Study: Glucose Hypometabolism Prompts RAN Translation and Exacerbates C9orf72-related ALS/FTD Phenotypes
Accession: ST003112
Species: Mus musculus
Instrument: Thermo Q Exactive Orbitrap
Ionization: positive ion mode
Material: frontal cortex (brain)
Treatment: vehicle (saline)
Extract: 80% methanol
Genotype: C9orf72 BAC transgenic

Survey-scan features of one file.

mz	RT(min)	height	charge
81.045	0.05	1.4e6	-
83.060	0.40	3.2e6	-
81.045	0.60	1.7e6	-
81.045	0.78	1.7e6	-
81.045	1.10	1.7e6	-
118.086	1.10	6.5e5	-
118.086	1.24	6.5e5	-
83.060	1.38	3.0e6	-
81.045	1.74	1.5e6	-
81.045	1.93	1.5e6	-
393.284	1.95	3.1e6	1
376.258	1.95	5.9e5	1
434.311	1.97	5.5e5	1
308.242	2.02	3.7e5	1
309.226	2.11	1.6e6	1
326.252	2.11	1.4e6	1
331.208	2.11	4.6e5	1
288.288	2.11	4.2e5	1
239.088	2.15	3.2e5	1
251.184	2.17	1.9e7	1
83.060	2.17	4.8e6	-
273.166	2.17	4.6e6	1
268.211	2.20	1.7e6	1
81.045	2.22	1.7e6	-
432.279	2.29	3.8e5	1
193.143	2.35	9.1e5	1
388.252	2.35	7.0e5	1
210.169	2.35	3.9e5	1
344.226	2.40	1.1e6	1
81.045	2.42	1.6e6	-
83.060	2.44	3.6e6	-
300.200	2.47	9.7e5	1
83.060	2.56	3.8e6	-
81.045	2.56	1.7e6	-
256.174	2.58	1.0e6	1
239.148	2.58	9.8e5	1
192.159	2.63	7.3e5	1
181.028	2.69	3.4e5	-
195.122	2.72	4.8e6	1
212.148	2.72	1.1e6	1
124.075	2.72	1.0e6	1
217.104	2.72	6.5e5	1
138.091	2.79	1.2e6	1
198.052	2.81	5.8e5	1
239.078	2.81	4.4e5	1
151.096	2.92	2.4e6	1
168.122	2.92	1.1e6	1
173.078	2.92	5.1e5	-
83.060	2.94	3.7e6	-
81.045	3.10	1.4e6	-
83.060	3.24	3.2e6	-
81.044	3.38	1.6e6	-
83.060	3.41	4.4e6	-
124.086	3.41	4.5e5	-
114.091	3.43	1.2e6	-
123.055	3.45	6.0e7	1
124.058	3.45	4.2e6	1
114.066	3.45	1.6e6	-
164.081	3.45	6.7e5	1
74.096	3.45	3.6e5	-
104.070	3.45	3.6e5	1
118.086	3.47	7.0e5	-
95.060	3.49	6.8e5	-
161.091	3.49	5.1e5	1
83.060	3.51	3.9e6	-
296.098	3.55	5.0e5	1
153.065	3.57	1.1e6	1
144.982	3.57	5.2e5	-
96.044	3.66	7.2e5	1
83.060	3.71	3.2e6	-
81.045	3.85	1.6e6	-
126.127	3.85	3.4e5	-
222.184	3.89	5.8e5	1
250.092	3.91	4.4e5	1
81.045	3.94	1.7e6	-
95.060	3.94	7.4e5	-
83.060	3.98	3.1e6	-
83.060	4.14	3.2e6	-
208.169	4.19	8.4e5	1
246.169	4.32	1.1e6	1
168.065	4.37	1.2e6	-
124.086	4.44	6.1e5	-
168.065	4.48	1.9e6	1
150.054	4.48	6.0e5	1
130.159	4.55	6.6e6	1
131.162	4.57	6.0e5	1
123.055	4.60	1.8e6	-
83.060	4.62	3.3e6	-
118.122	4.67	3.6e5	1
130.086	4.69	3.8e5	1
257.098	4.73	1.5e6	1
252.143	4.80	1.2e6	1
235.117	4.82	9.9e5	1
217.106	4.82	7.9e5	1
118.086	4.91	6.3e5	-
83.060	4.94	4.4e6	-
81.044	4.96	1.6e6	-
232.153	5.00	7.4e6	1
150.112	5.00	1.6e6	1
83.060	5.04	5.3e6	-
